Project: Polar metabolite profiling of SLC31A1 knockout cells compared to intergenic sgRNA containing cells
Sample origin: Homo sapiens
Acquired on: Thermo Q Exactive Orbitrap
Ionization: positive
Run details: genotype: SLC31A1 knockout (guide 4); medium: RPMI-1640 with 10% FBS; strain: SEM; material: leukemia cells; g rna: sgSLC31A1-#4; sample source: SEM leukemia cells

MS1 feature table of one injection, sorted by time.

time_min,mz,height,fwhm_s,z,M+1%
2.00,357.087,1.4e6,8,-,-
2.00,274.201,1.3e6,12,-,-
2.00,329.243,1.2e6,12,-,-
2.00,170.117,1.1e6,13,-,-
2.00,233.080,1.0e6,13,-,-
2.00,438.168,5.9e5,8,-,-
2.00,252.060,4.9e5,9,-,-
2.00,237.169,3.5e5,7,-,-
2.00,307.110,3.4e5,6,-,-
2.00,258.170,3.3e5,19,-,-
2.00,258.206,2.5e5,10,-,-
2.00,151.112,2.4e5,14,-,-
2.00,238.180,2.2e5,12,-,-
2.02,250.063,1.5e6,9,-,-
2.02,216.196,1.2e6,12,-,-
2.02,137.060,8.5e5,24,-,-
2.02,242.175,7.6e5,14,-,-
2.02,257.222,5.7e5,12,-,-
2.02,240.196,5.6e5,8,-,-
2.02,357.133,4.9e5,14,-,-
2.02,476.306,4.2e5,13,-,-
2.02,200.164,3.6e5,24,-,-
2.02,272.185,3.5e5,15,-,-
2.02,230.117,2.8e5,7,-,-
2.02,210.185,2.7e5,9,-,-
2.02,189.091,2.5e5,8,-,-
2.02,277.199,2.3e5,61,-,-
2.02,126.102,2.3e5,12,-,-
2.04,473.083,1.0e6,13,-,-
2.04,331.190,8.8e5,10,1,29
2.04,373.233,8.8e5,9,-,-
2.04,432.280,8.4e5,9,-,-
2.04,183.102,6.3e5,8,-,-
2.04,184.052,5.6e5,10,-,-
2.04,270.170,5.4e5,13,-,-
2.04,341.138,3.7e5,16,-,-
2.04,373.061,3.7e5,6,-,-
2.04,207.149,2.6e5,10,-,-
2.04,267.097,2.5e5,8,-,-
2.06,208.169,7.1e5,9,-,-
2.06,276.107,6.8e5,8,-,-
2.06,181.159,6.3e5,9,-,-
2.06,225.196,4.2e5,18,-,-
2.06,680.478,3.3e5,31,-,-
2.06,230.139,2.7e5,23,-,-
2.06,208.112,2.6e5,10,-,-
2.06,190.129,2.5e5,5,-,-
2.06,330.247,2.2e5,7,-,-
2.07,85.076,2.1e6,6,-,-
2.07,388.253,1.3e6,9,-,-
2.07,103.086,9.8e5,14,-,-
2.07,343.295,8.3e5,15,-,-
2.07,309.126,3.9e5,10,-,-
2.07,243.206,3.6e5,12,-,-
2.07,375.143,3.3e5,10,-,-
2.07,227.164,2.9e5,14,-,-
2.07,228.159,2.9e5,10,-,-
2.07,168.138,2.7e5,73,-,-
2.07,126.055,2.7e5,6,-,-
2.09,198.185,1.6e6,10,1,17
2.09,180.175,1.5e6,9,1,14
2.09,193.143,8.0e5,8,-,-
2.09,163.148,7.1e5,10,-,-
2.09,266.172,6.9e5,7,-,-
2.09,170.045,2.7e5,6,-,-
2.09,210.040,2.5e5,6,-,-
2.09,332.141,2.4e5,8,-,-
2.09,297.184,2.3e5,9,-,-
2.11,344.227,1.4e6,9,-,-
2.11,138.055,8.8e5,8,-,-
2.11,266.222,6.9e5,10,-,-
2.11,395.994,5.3e5,9,-,-
2.11,277.179,3.8e5,14,-,-
2.11,180.102,3.3e5,20,-,-
2.11,260.185,3.0e5,17,-,-
2.11,491.039,2.8e5,8,-,-
2.13,252.069,2.2e6,7,1,14
2.13,236.047,1.3e6,8,-,-
2.13,327.201,4.5e5,8,-,-
2.13,238.044,3.5e5,9,-,-
2.13,413.021,2.9e5,8,-,-
2.15,135.102,1.6e6,6,-,-
2.15,165.031,5.3e5,7,-,-
2.15,198.040,2.8e5,13,-,-
2.15,213.076,2.8e5,22,-,-
2.15,172.043,2.8e5,6,-,-
2.15,354.238,2.6e5,9,-,-
2.17,251.175,8.3e5,12,-,-
2.17,226.071,7.6e5,37,-,-
2.17,297.107,3.7e5,9,-,-
2.17,190.119,3.5e5,10,-,-
2.17,327.982,2.5e5,7,-,-
2.19,230.175,1.5e6,7,-,-
2.19,300.201,1.3e6,7,-,-
2.19,283.175,1.3e6,7,-,-
2.19,299.076,7.8e5,8,-,-
2.19,184.170,5.3e5,8,-,-
2.19,166.159,4.4e5,7,-,-
2.19,241.034,4.4e5,8,-,-
2.19,237.159,4.0e5,12,-,-
